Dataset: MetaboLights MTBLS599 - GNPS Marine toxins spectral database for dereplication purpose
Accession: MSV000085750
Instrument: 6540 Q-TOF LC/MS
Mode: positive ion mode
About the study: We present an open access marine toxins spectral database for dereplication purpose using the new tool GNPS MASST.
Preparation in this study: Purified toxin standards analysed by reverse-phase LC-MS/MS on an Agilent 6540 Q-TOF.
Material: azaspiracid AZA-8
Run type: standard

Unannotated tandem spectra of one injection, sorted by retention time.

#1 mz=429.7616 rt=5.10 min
62.9285 (999), 64.9266 (421), 65.0386 (141), 67.0542 (337), 69.0692 (367), 70.0644 (346), 71.0490 (179), 71.0850 (208), 72.0810 (140), 73.0275 (248), 77.0378 (461), 79.0529 (252), 81.0688 (256), 87.0436 (235), 88.0755 (147), 89.0591 (591), 91.0536 (397), 93.0691 (188), 95.0842 (218), 105.0684 (142), 109.1003 (125), 133.0849 (220)

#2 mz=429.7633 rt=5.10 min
62.9288 (999), 64.9267 (342), 65.0377 (128), 67.0537 (392), 69.0695 (266), 70.0646 (387), 71.0486 (205), 71.0851 (235), 73.0276 (146), 77.0382 (507), 79.0533 (200), 81.0691 (327), 83.0848 (151), 87.0435 (252), 88.0751 (220), 89.0591 (744), 91.0535 (355), 93.0700 (195), 95.0849 (241), 105.0698 (180), 107.0849 (189), 133.0863 (173)

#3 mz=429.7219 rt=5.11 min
62.9226 (999), 64.9206 (514), 65.0328 (166), 67.0477 (424), 69.0633 (302), 70.0576 (356), 71.0428 (182), 71.0782 (299), 73.0212 (297), 77.0312 (503), 79.0463 (288), 81.0615 (319), 83.0774 (207), 87.0349 (283), 88.0665 (250), 89.0510 (997), 91.0452 (411), 93.0600 (209), 95.0759 (220), 105.0594 (136), 107.0739 (138), 133.0720 (266)

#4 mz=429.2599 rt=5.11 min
62.9286 (999), 64.9269 (462), 65.0378 (155), 67.0536 (413), 69.0702 (308), 70.0647 (447), 71.0484 (232), 71.0854 (328), 73.0281 (263), 77.0384 (495), 79.0537 (314), 81.0688 (300), 85.1011 (167), 87.0434 (350), 88.0750 (246), 89.0592 (846), 91.0536 (354), 93.0689 (183), 95.0845 (220), 102.0905 (131), 105.0695 (171), 133.0853 (207)

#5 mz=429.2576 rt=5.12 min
62.9286 (999), 64.9268 (500), 65.0384 (140), 67.0537 (408), 69.0699 (415), 70.0647 (381), 71.0488 (182), 71.0853 (273), 73.0278 (239), 77.0380 (552), 79.0539 (258), 81.0695 (327), 83.0845 (178), 85.1007 (142), 87.0434 (285), 88.0750 (211), 89.0593 (869), 91.0535 (433), 93.0693 (305), 95.0847 (224), 109.0998 (135), 133.0860 (264)

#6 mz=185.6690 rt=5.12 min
62.9286 (999), 64.9266 (435), 65.0384 (130), 67.0535 (372), 69.0691 (217), 70.0652 (465), 71.0487 (180), 71.0849 (245), 73.0282 (189), 77.0380 (506), 79.0535 (322), 81.0689 (449), 83.0845 (155), 85.1005 (135), 87.0438 (329), 88.0751 (174), 89.0591 (917), 91.0537 (352), 93.0687 (239), 95.0844 (203), 107.0845 (130), 133.0859 (143)

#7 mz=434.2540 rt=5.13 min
62.9283 (923), 64.9268 (377), 65.0377 (143), 67.0535 (390), 69.0695 (292), 70.0648 (519), 71.0488 (228), 71.0849 (335), 73.0283 (302), 77.0381 (443), 79.0537 (265), 81.0697 (258), 83.0851 (140), 87.0434 (271), 88.0749 (215), 89.0589 (999), 91.0534 (302), 93.0692 (179), 95.0845 (225), 102.0902 (183), 105.0680 (162), 133.0860 (215)

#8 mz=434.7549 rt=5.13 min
62.9285 (999), 64.9267 (388), 67.0538 (410), 69.0692 (305), 70.0646 (438), 71.0482 (153), 71.0847 (259), 73.0282 (304), 77.0380 (508), 79.0535 (270), 81.0691 (281), 85.1005 (156), 87.0435 (245), 88.0754 (197), 89.0593 (937), 90.9752 (138), 91.0536 (352), 93.0696 (216), 95.0842 (227), 109.0998 (140), 119.0842 (165), 133.0866 (243)

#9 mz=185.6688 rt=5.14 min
62.9288 (999), 64.9267 (353), 65.0378 (132), 67.0537 (324), 69.0692 (364), 70.0647 (370), 71.0485 (155), 71.0848 (189), 73.0277 (248), 77.0382 (392), 79.0536 (274), 81.0695 (255), 83.0848 (140), 85.1010 (120), 87.0429 (276), 88.0749 (180), 89.0591 (828), 91.0539 (321), 93.0688 (128), 95.0849 (218), 97.0645 (122), 133.0859 (209)

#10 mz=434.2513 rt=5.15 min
62.9287 (999), 64.9264 (390), 65.0381 (126), 67.0538 (415), 69.0692 (210), 70.0651 (393), 71.0488 (183), 71.0849 (266), 73.0280 (186), 77.0379 (464), 79.0535 (332), 81.0697 (225), 87.0438 (248), 88.0751 (196), 89.0593 (704), 91.0547 (230), 93.0689 (133), 95.0847 (257), 102.0908 (164), 105.0691 (124), 107.0839 (171), 123.0800 (126)

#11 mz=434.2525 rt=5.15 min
62.9286 (999), 64.9267 (474), 67.0539 (348), 69.0689 (273), 70.0646 (430), 71.0480 (193), 71.0849 (292), 73.0279 (224), 77.0381 (547), 79.0535 (331), 80.0527 (152), 81.0688 (348), 83.0841 (251), 87.0439 (322), 88.0752 (164), 89.0593 (938), 91.0538 (316), 93.0689 (251), 95.0842 (247), 105.0692 (167), 123.0794 (184), 133.0849 (255)

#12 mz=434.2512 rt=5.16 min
60.0436 (152), 62.9284 (999), 64.9266 (502), 65.0380 (203), 67.0537 (484), 69.0694 (320), 70.0646 (434), 71.0488 (227), 71.0848 (245), 73.0278 (188), 77.0379 (406), 79.0538 (266), 81.0693 (404), 87.0432 (267), 88.0749 (180), 89.0592 (903), 91.0539 (366), 93.0698 (192), 95.0849 (291), 102.0903 (161), 123.0794 (143), 133.0839 (227)

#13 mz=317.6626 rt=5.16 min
62.9284 (999), 64.9262 (506), 67.0537 (357), 69.0694 (177), 70.0647 (440), 71.0487 (201), 71.0851 (296), 73.0281 (214), 77.0376 (466), 79.0541 (278), 80.0516 (187), 81.0692 (285), 87.0432 (353), 88.0751 (204), 89.0590 (910), 90.9767 (164), 91.0536 (307), 95.0852 (249), 102.0908 (197), 105.0695 (181), 109.1000 (177), 133.0856 (207)

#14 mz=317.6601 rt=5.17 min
62.9287 (999), 64.9263 (465), 65.0382 (159), 67.0536 (405), 69.0692 (268), 70.0647 (498), 71.0841 (220), 73.0277 (292), 73.0642 (131), 77.0382 (463), 79.0539 (272), 81.0694 (384), 83.0485 (124), 83.0847 (176), 87.0435 (330), 88.0750 (226), 89.0589 (878), 91.0535 (436), 95.0847 (201), 102.0910 (142), 107.0841 (130), 133.0853 (252)

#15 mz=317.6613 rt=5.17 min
62.9286 (953), 64.9265 (391), 65.0379 (166), 67.0538 (354), 69.0696 (320), 70.0649 (465), 71.0486 (175), 71.0849 (186), 73.0279 (243), 77.0380 (591), 79.0534 (269), 81.0694 (374), 85.1002 (152), 87.0434 (308), 89.0592 (999), 91.0533 (313), 93.0693 (192), 95.0844 (246), 102.0905 (189), 107.0850 (186), 119.0847 (148), 133.0855 (223)

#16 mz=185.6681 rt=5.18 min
60.0441 (149), 62.9286 (999), 64.9271 (422), 65.0384 (191), 67.0537 (494), 69.0694 (379), 70.0647 (412), 71.0483 (219), 71.0852 (283), 73.0276 (223), 77.0382 (359), 79.0537 (205), 81.0690 (331), 83.0848 (195), 87.0436 (249), 89.0588 (946), 91.0532 (281), 93.0688 (210), 95.0847 (239), 102.0903 (231), 107.0845 (163), 133.0858 (224)

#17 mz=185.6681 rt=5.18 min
62.9286 (999), 64.9268 (439), 65.0382 (197), 67.0537 (414), 69.0694 (330), 70.0652 (421), 71.0483 (307), 71.0852 (305), 73.0282 (245), 77.0379 (478), 79.0543 (361), 80.0514 (151), 81.0696 (371), 87.0436 (327), 88.0747 (189), 89.0589 (893), 91.0535 (343), 93.0695 (185), 95.0847 (219), 102.0900 (154), 105.0696 (149), 133.0842 (155)

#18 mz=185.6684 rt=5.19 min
62.9287 (999), 64.9268 (326), 65.0382 (215), 67.0536 (244), 69.0694 (246), 70.0651 (362), 71.0484 (180), 71.0851 (262), 73.0281 (262), 77.0379 (394), 79.0537 (232), 81.0691 (274), 83.0858 (164), 87.0429 (258), 88.0750 (164), 89.0592 (873), 91.0536 (276), 93.0689 (163), 95.0849 (253), 102.0904 (198), 109.1008 (122), 133.0861 (174)

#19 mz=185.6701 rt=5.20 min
62.9287 (947), 64.9266 (346), 65.0384 (135), 67.0538 (416), 69.0692 (281), 70.0648 (331), 71.0490 (184), 71.0850 (249), 73.0283 (261), 77.0380 (350), 79.0543 (237), 81.0695 (391), 87.0424 (181), 88.0744 (143), 89.0591 (999), 91.0540 (326), 93.0688 (149), 95.0850 (238), 105.0693 (129), 107.0852 (131), 109.0996 (136), 133.0863 (188)

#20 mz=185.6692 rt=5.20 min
60.0442 (154), 62.9286 (999), 64.9269 (420), 65.0386 (188), 67.0537 (388), 69.0696 (254), 70.0650 (349), 71.0489 (168), 71.0853 (271), 73.0281 (237), 77.0380 (263), 79.0540 (256), 80.0529 (152), 81.0689 (335), 83.0855 (147), 87.0435 (202), 88.0754 (150), 89.0592 (907), 91.0535 (330), 95.0853 (187), 102.0905 (250), 133.0861 (153)

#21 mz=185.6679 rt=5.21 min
60.0443 (173), 62.9285 (975), 64.9267 (439), 65.0381 (170), 67.0534 (390), 69.0693 (387), 70.0646 (423), 71.0490 (173), 71.0851 (258), 73.0288 (137), 77.0377 (390), 79.0539 (330), 80.0521 (184), 81.0698 (352), 83.0846 (184), 87.0439 (327), 89.0592 (999), 91.0539 (305), 95.0847 (283), 102.0904 (190), 119.0844 (154), 133.0867 (201)

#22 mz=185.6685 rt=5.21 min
60.0442 (253), 62.9285 (852), 64.9267 (389), 65.0379 (122), 67.0535 (357), 69.0695 (230), 70.0649 (297), 71.0482 (185), 71.0849 (298), 73.0276 (180), 77.0383 (451), 79.0539 (219), 81.0694 (268), 87.0434 (236), 88.0755 (152), 89.0593 (999), 90.9757 (128), 91.0532 (271), 95.0844 (213), 102.0909 (138), 109.0999 (119), 133.0852 (208)

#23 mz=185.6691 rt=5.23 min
60.0438 (274), 62.9284 (760), 64.9266 (315), 65.0381 (172), 67.0537 (437), 69.0692 (235), 70.0645 (306), 71.0483 (202), 71.0847 (335), 77.0384 (375), 79.0535 (272), 81.0699 (363), 83.0844 (178), 87.0431 (248), 88.0746 (156), 89.0592 (999), 91.0534 (257), 93.0696 (171), 95.0846 (237), 102.0906 (188), 109.0999 (148), 133.0855 (194)

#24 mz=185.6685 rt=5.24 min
60.0437 (324), 62.9285 (992), 64.9266 (397), 65.0384 (192), 67.0539 (362), 69.0690 (344), 70.0650 (338), 71.0491 (239), 71.0850 (391), 73.0271 (175), 77.0380 (451), 79.0535 (222), 80.0524 (154), 81.0688 (505), 87.0436 (282), 88.0753 (168), 89.0593 (999), 91.0537 (335), 93.0685 (167), 95.0847 (221), 102.0903 (185), 133.0844 (213)

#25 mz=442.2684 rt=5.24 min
60.0442 (293), 62.9287 (999), 64.9267 (485), 65.0383 (168), 67.0536 (515), 69.0694 (343), 70.0646 (436), 71.0854 (255), 73.0279 (189), 77.0379 (332), 79.0537 (318), 80.0510 (160), 81.0690 (362), 83.0848 (156), 85.1008 (201), 87.0434 (319), 89.0592 (924), 91.0536 (375), 93.0692 (253), 95.0850 (220), 102.0904 (173), 133.0856 (261)

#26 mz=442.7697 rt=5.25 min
60.0440 (365), 62.9287 (961), 64.9261 (350), 65.0380 (139), 67.0533 (374), 69.0687 (283), 70.0648 (325), 71.0494 (167), 71.0848 (324), 73.0280 (181), 73.0630 (149), 77.0381 (511), 79.0541 (302), 81.0686 (386), 87.0430 (280), 88.0754 (153), 89.0593 (999), 90.9752 (128), 91.0533 (298), 93.0691 (190), 95.0846 (289), 133.0856 (227)

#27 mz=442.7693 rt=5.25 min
60.0442 (299), 62.9286 (959), 64.9266 (396), 67.0541 (366), 69.0695 (319), 70.0649 (365), 71.0487 (216), 71.0852 (287), 73.0277 (238), 77.0384 (461), 79.0538 (314), 81.0694 (314), 83.0843 (168), 87.0439 (238), 88.0747 (154), 89.0591 (999), 91.0530 (394), 93.0699 (153), 95.0845 (144), 105.0686 (134), 123.1165 (127), 133.0854 (198)

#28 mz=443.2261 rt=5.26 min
60.0380 (299), 62.9227 (734), 64.9205 (363), 65.0318 (166), 67.0477 (290), 69.0630 (291), 70.0577 (316), 71.0418 (203), 71.0784 (349), 73.0208 (148), 77.0309 (320), 79.0461 (314), 81.0616 (327), 83.0768 (149), 87.0353 (300), 88.0668 (149), 89.0508 (999), 91.0449 (252), 93.0601 (186), 95.0753 (273), 102.0807 (165), 133.0738 (212)

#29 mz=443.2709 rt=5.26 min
60.0437 (343), 62.9285 (999), 64.9264 (352), 67.0535 (321), 69.0695 (330), 70.0648 (373), 71.0484 (195), 71.0852 (271), 73.0277 (154), 73.0642 (135), 77.0381 (390), 79.0539 (220), 81.0694 (241), 87.0437 (186), 88.0750 (173), 89.0593 (837), 91.0535 (281), 93.0688 (172), 95.0846 (249), 102.0909 (155), 105.0689 (130), 133.0861 (186)

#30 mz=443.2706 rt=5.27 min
60.0441 (392), 62.9286 (999), 64.9269 (384), 65.0378 (175), 67.0535 (299), 69.0691 (352), 70.0647 (324), 71.0488 (194), 71.0851 (313), 73.0277 (255), 73.0643 (159), 77.0384 (410), 79.0538 (273), 81.0690 (418), 87.0432 (310), 88.0746 (195), 89.0593 (949), 91.0539 (302), 95.0850 (217), 102.0911 (215), 109.1002 (206), 133.0859 (228)

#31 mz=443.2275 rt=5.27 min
60.0382 (350), 62.9226 (999), 64.9202 (421), 65.0312 (238), 67.0469 (401), 69.0625 (289), 70.0574 (392), 71.0418 (286), 71.0778 (235), 73.0201 (244), 77.0307 (448), 79.0457 (216), 81.0606 (379), 83.0409 (146), 87.0350 (339), 88.0661 (161), 89.0504 (979), 90.9672 (148), 91.0443 (325), 93.0595 (179), 95.0758 (266), 133.0729 (223)

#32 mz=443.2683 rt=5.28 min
60.0438 (322), 62.9286 (927), 64.9265 (435), 65.0379 (226), 67.0537 (283), 69.0692 (295), 70.0646 (392), 71.0487 (267), 71.0850 (394), 73.0278 (219), 73.0646 (209), 77.0378 (524), 79.0536 (300), 81.0695 (412), 87.0438 (237), 88.0752 (184), 89.0591 (999), 91.0536 (369), 93.0693 (180), 95.0850 (245), 105.0699 (177), 133.0849 (283)

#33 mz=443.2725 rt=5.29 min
60.0442 (305), 62.9286 (999), 64.9265 (538), 65.0381 (287), 67.0539 (386), 69.0694 (275), 70.0651 (374), 71.0487 (178), 71.0848 (245), 73.0276 (190), 77.0380 (373), 79.0539 (255), 81.0692 (299), 87.0439 (267), 88.0753 (220), 89.0590 (882), 91.0537 (386), 93.0677 (192), 95.0847 (227), 102.0908 (175), 109.1011 (202), 133.0855 (277)

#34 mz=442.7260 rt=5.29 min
60.0383 (227), 62.9223 (999), 64.9201 (421), 65.0315 (231), 67.0470 (354), 69.0627 (275), 70.0582 (349), 71.0409 (168), 71.0779 (286), 73.0206 (223), 77.0305 (418), 79.0453 (280), 81.0614 (323), 87.0339 (229), 89.0505 (942), 91.0449 (317), 93.0593 (209), 95.0757 (241), 102.0802 (162), 105.0586 (158), 123.0673 (174), 133.0721 (276)

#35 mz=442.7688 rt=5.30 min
60.0434 (266), 62.9285 (999), 64.9263 (386), 65.0381 (290), 67.0539 (234), 69.0689 (269), 70.0649 (356), 71.0494 (188), 71.0852 (334), 73.0280 (211), 77.0382 (354), 79.0536 (223), 81.0692 (320), 83.0849 (163), 87.0429 (212), 89.0590 (970), 90.9752 (169), 91.0535 (269), 93.0693 (149), 95.0847 (240), 102.0906 (143), 133.0848 (204)

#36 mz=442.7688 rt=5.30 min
60.0441 (205), 62.9286 (999), 64.9265 (368), 65.0378 (298), 67.0533 (347), 69.0693 (255), 70.0645 (296), 71.0489 (187), 71.0858 (246), 77.0381 (404), 79.0539 (208), 80.0512 (139), 81.0695 (333), 83.0847 (143), 87.0438 (327), 89.0592 (874), 90.9757 (153), 91.0536 (353), 93.0696 (149), 95.0852 (232), 105.0697 (178), 133.0856 (251)

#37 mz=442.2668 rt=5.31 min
60.0437 (170), 62.9284 (999), 64.9269 (338), 65.0382 (227), 67.0536 (307), 69.0692 (276), 70.0647 (289), 71.0476 (150), 71.0849 (253), 73.0276 (139), 77.0377 (311), 79.0534 (278), 81.0691 (296), 83.0850 (136), 87.0434 (304), 88.0744 (138), 89.0594 (845), 91.0535 (371), 95.0842 (192), 107.0844 (151), 109.1000 (136), 133.0861 (210)

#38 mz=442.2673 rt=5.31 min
62.9284 (991), 64.9266 (477), 65.0377 (290), 67.0536 (492), 69.0694 (372), 70.0646 (420), 71.0490 (267), 71.0851 (348), 73.0276 (225), 77.0382 (523), 79.0534 (333), 80.0529 (166), 81.0695 (391), 85.1008 (172), 87.0435 (272), 88.0749 (192), 89.0592 (999), 91.0533 (400), 93.0693 (190), 95.0846 (245), 107.0838 (167), 133.0853 (249)

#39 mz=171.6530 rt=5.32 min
60.0440 (217), 62.9285 (999), 64.9266 (408), 65.0380 (291), 67.0541 (399), 69.0691 (309), 70.0651 (390), 71.0489 (152), 71.0851 (234), 73.0278 (204), 77.0383 (377), 79.0533 (261), 81.0698 (393), 83.0845 (138), 87.0432 (282), 89.0589 (862), 91.0536 (345), 93.0687 (166), 95.0847 (266), 105.0684 (220), 107.0839 (135), 133.0854 (239)

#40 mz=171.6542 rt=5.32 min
60.0442 (179), 62.9286 (999), 64.9266 (362), 65.0378 (368), 67.0540 (342), 69.0694 (242), 70.0644 (407), 71.0486 (160), 71.0854 (222), 73.0277 (289), 77.0377 (393), 79.0541 (367), 81.0687 (441), 83.0848 (165), 87.0432 (241), 88.0744 (207), 89.0593 (937), 91.0532 (271), 93.0688 (220), 95.0847 (283), 123.0796 (132), 133.0839 (159)

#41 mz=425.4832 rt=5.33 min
62.9283 (999), 64.9268 (469), 65.0380 (320), 67.0538 (450), 69.0699 (304), 70.0645 (366), 71.0487 (180), 71.0849 (267), 73.0274 (295), 77.0382 (427), 79.0538 (305), 80.0522 (135), 81.0694 (301), 87.0438 (315), 88.0743 (127), 89.0591 (988), 90.9759 (127), 91.0538 (358), 93.0685 (207), 95.0845 (282), 105.0687 (160), 133.0849 (208)

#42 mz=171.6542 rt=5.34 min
62.9286 (999), 64.9268 (379), 65.0384 (319), 67.0538 (348), 69.0697 (271), 70.0650 (364), 71.0485 (185), 71.0847 (280), 73.0278 (191), 77.0381 (403), 79.0532 (264), 81.0690 (291), 83.0848 (138), 87.0432 (185), 88.0747 (162), 89.0592 (782), 91.0533 (296), 93.0693 (147), 95.0846 (237), 105.0690 (171), 109.0998 (136), 133.0858 (203)

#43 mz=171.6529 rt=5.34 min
62.9285 (999), 64.9267 (464), 65.0380 (366), 67.0535 (329), 69.0695 (322), 70.0647 (413), 71.0490 (196), 71.0854 (228), 73.0281 (184), 77.0381 (390), 79.0534 (274), 80.0548 (161), 81.0694 (302), 83.0842 (176), 87.0435 (337), 88.0752 (174), 89.0593 (900), 91.0532 (425), 93.0692 (181), 95.0844 (245), 105.0685 (182), 133.0878 (171)

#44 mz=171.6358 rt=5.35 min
60.0385 (126), 62.9223 (999), 64.9200 (346), 65.0318 (250), 67.0471 (358), 69.0629 (276), 70.0578 (414), 71.0775 (231), 73.0205 (203), 77.0304 (301), 79.0459 (307), 80.0429 (143), 81.0613 (330), 83.0766 (142), 87.0343 (237), 88.0658 (122), 89.0504 (717), 91.0442 (289), 93.0602 (184), 95.0750 (200), 107.0737 (129), 133.0726 (151)

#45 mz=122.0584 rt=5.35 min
60.0439 (169), 62.9286 (999), 64.9262 (457), 65.0379 (344), 67.0535 (515), 69.0694 (251), 70.0645 (383), 71.0482 (192), 71.0849 (240), 73.0280 (314), 77.0380 (445), 79.0538 (268), 81.0689 (336), 87.0438 (320), 89.0591 (821), 90.9762 (173), 91.0536 (448), 93.0683 (208), 95.0848 (315), 105.0700 (188), 107.0847 (174), 115.0533 (146)

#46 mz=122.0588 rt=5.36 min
62.9285 (999), 64.9267 (440), 65.0382 (271), 67.0534 (498), 69.0689 (237), 70.0641 (414), 71.0489 (205), 71.0850 (301), 73.0279 (234), 77.0382 (455), 79.0539 (300), 80.0512 (178), 81.0692 (492), 85.0999 (154), 87.0438 (242), 88.0750 (153), 89.0593 (994), 91.0535 (426), 93.0689 (166), 95.0836 (237), 105.0685 (214), 109.0989 (165)

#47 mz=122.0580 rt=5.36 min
62.9285 (999), 64.9267 (423), 65.0381 (285), 67.0541 (415), 69.0692 (366), 70.0653 (389), 71.0484 (197), 71.0856 (351), 73.0283 (305), 77.0382 (380), 79.0535 (346), 81.0690 (315), 83.0856 (149), 87.0429 (237), 88.0755 (137), 89.0592 (744), 90.9753 (176), 91.0537 (400), 93.0694 (201), 95.0850 (180), 107.0845 (141), 109.1003 (150)

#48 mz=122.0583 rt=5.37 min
60.0445 (136), 62.9286 (999), 64.9269 (364), 65.0380 (284), 67.0538 (318), 69.0698 (297), 70.0645 (351), 71.0479 (185), 71.0852 (248), 73.0281 (187), 77.0382 (408), 79.0539 (236), 81.0694 (309), 83.0850 (178), 85.1005 (141), 87.0434 (156), 88.0753 (230), 89.0590 (641), 91.0537 (241), 93.0684 (142), 95.0848 (252), 109.0997 (170)

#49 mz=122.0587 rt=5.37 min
60.0454 (157), 60.0811 (121), 62.9284 (999), 64.9266 (394), 65.0379 (246), 67.0537 (509), 69.0693 (334), 70.0645 (378), 71.0485 (158), 71.0845 (249), 73.0283 (241), 77.0384 (369), 79.0536 (264), 81.0687 (370), 83.0859 (124), 87.0438 (271), 89.0590 (758), 91.0534 (288), 93.0689 (141), 95.0845 (209), 97.0647 (122), 115.0532 (132)

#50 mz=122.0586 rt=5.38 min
60.0443 (167), 62.9284 (999), 64.9265 (410), 65.0386 (346), 67.0539 (580), 69.0696 (433), 70.0647 (504), 71.0490 (231), 71.0849 (207), 73.0279 (260), 77.0381 (440), 79.0530 (365), 80.0501 (152), 81.0691 (471), 87.0439 (293), 88.0750 (149), 89.0588 (770), 91.0534 (453), 93.0685 (249), 95.0844 (314), 105.0688 (192), 107.0837 (155)

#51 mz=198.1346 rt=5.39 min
60.0435 (134), 62.9282 (999), 64.9265 (442), 65.0385 (316), 67.0538 (783), 69.0693 (485), 70.0646 (422), 71.0485 (166), 71.0851 (216), 73.0279 (202), 77.0384 (455), 79.0535 (348), 81.0692 (593), 83.0843 (187), 87.0431 (282), 88.0753 (205), 89.0591 (939), 91.0535 (406), 93.0686 (248), 95.0854 (287), 105.0688 (216), 133.0853 (147)

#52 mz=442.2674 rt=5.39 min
62.9286 (999), 64.9267 (344), 65.0383 (235), 67.0535 (674), 69.0692 (462), 70.0646 (307), 71.0490 (231), 71.0851 (264), 73.0278 (208), 77.0380 (442), 79.0535 (270), 81.0693 (473), 83.0854 (149), 87.0437 (275), 88.0745 (154), 89.0590 (707), 91.0539 (408), 93.0685 (248), 95.0847 (358), 105.0688 (161), 109.1005 (136), 133.0858 (180)

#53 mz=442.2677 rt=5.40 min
62.9285 (999), 64.9268 (521), 65.0379 (226), 67.0538 (884), 69.0699 (362), 70.0654 (386), 71.0493 (223), 71.0853 (336), 73.0275 (267), 77.0381 (424), 79.0541 (410), 81.0695 (593), 83.0852 (153), 87.0436 (210), 88.0752 (211), 89.0594 (744), 91.0531 (410), 93.0688 (191), 95.0851 (326), 107.0845 (130), 109.1002 (140), 133.0851 (148)

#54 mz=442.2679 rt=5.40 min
62.9285 (999), 64.9267 (432), 65.0383 (228), 67.0537 (756), 69.0692 (446), 70.0644 (282), 71.0488 (218), 71.0852 (254), 73.0276 (241), 77.0381 (466), 79.0537 (400), 80.0524 (131), 81.0690 (593), 83.0852 (173), 87.0433 (243), 89.0591 (924), 91.0536 (413), 93.0690 (236), 95.0850 (306), 105.0694 (198), 109.1004 (155), 133.0853 (175)

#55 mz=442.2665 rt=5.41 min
62.9287 (999), 64.9268 (525), 65.0381 (243), 67.0541 (685), 69.0692 (522), 70.0648 (373), 71.0490 (215), 71.0850 (289), 73.0272 (217), 77.0378 (494), 79.0542 (370), 81.0693 (622), 83.0850 (165), 87.0442 (339), 89.0590 (946), 91.0539 (432), 93.0691 (196), 95.0851 (322), 105.0683 (162), 109.1001 (156), 119.0843 (151), 133.0865 (157)

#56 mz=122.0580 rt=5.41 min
62.9285 (979), 64.9265 (477), 65.0380 (206), 67.0535 (614), 69.0696 (364), 70.0648 (431), 71.0489 (289), 71.0845 (233), 73.0276 (288), 77.0382 (456), 79.0535 (338), 81.0696 (469), 83.0845 (154), 87.0440 (267), 88.0756 (165), 89.0592 (999), 90.9746 (143), 91.0534 (343), 93.0687 (188), 95.0852 (385), 105.0691 (197), 109.1007 (163)

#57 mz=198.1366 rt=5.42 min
62.9284 (999), 64.9266 (413), 65.0386 (161), 67.0536 (588), 69.0698 (415), 70.0651 (381), 71.0485 (202), 71.0848 (230), 73.0274 (177), 77.0378 (402), 79.0535 (284), 81.0690 (446), 83.0849 (146), 87.0434 (215), 88.0754 (136), 89.0590 (870), 91.0532 (400), 93.0680 (213), 95.0846 (278), 105.0689 (176), 109.1000 (173), 133.0860 (203)

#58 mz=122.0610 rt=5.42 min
60.0447 (161), 62.9286 (999), 64.9267 (478), 65.0376 (185), 67.0537 (509), 69.0692 (447), 70.0648 (327), 71.0484 (230), 71.0848 (235), 73.0283 (224), 77.0378 (402), 79.0535 (406), 81.0692 (466), 85.1005 (138), 87.0434 (331), 88.0742 (177), 89.0589 (916), 91.0536 (369), 93.0685 (220), 95.0847 (242), 105.0692 (152), 109.1001 (143)

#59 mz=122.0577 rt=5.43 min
62.9287 (999), 64.9271 (423), 65.0379 (210), 67.0539 (479), 69.0693 (308), 70.0651 (385), 71.0488 (263), 71.0853 (257), 73.0281 (228), 77.0382 (541), 79.0538 (338), 80.0513 (166), 81.0691 (433), 83.0847 (201), 87.0433 (290), 88.0750 (137), 89.0591 (882), 91.0539 (470), 93.0688 (159), 95.0848 (318), 105.0686 (192), 109.1001 (165)

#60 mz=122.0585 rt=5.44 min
62.9285 (999), 64.9263 (416), 65.0378 (208), 67.0538 (460), 69.0694 (318), 70.0655 (354), 71.0483 (167), 71.0847 (268), 73.0280 (209), 77.0381 (506), 79.0537 (290), 80.0493 (136), 81.0697 (344), 83.0849 (163), 87.0438 (244), 88.0749 (121), 89.0592 (777), 91.0538 (375), 93.0692 (194), 95.0850 (294), 105.0691 (131), 109.1000 (147)
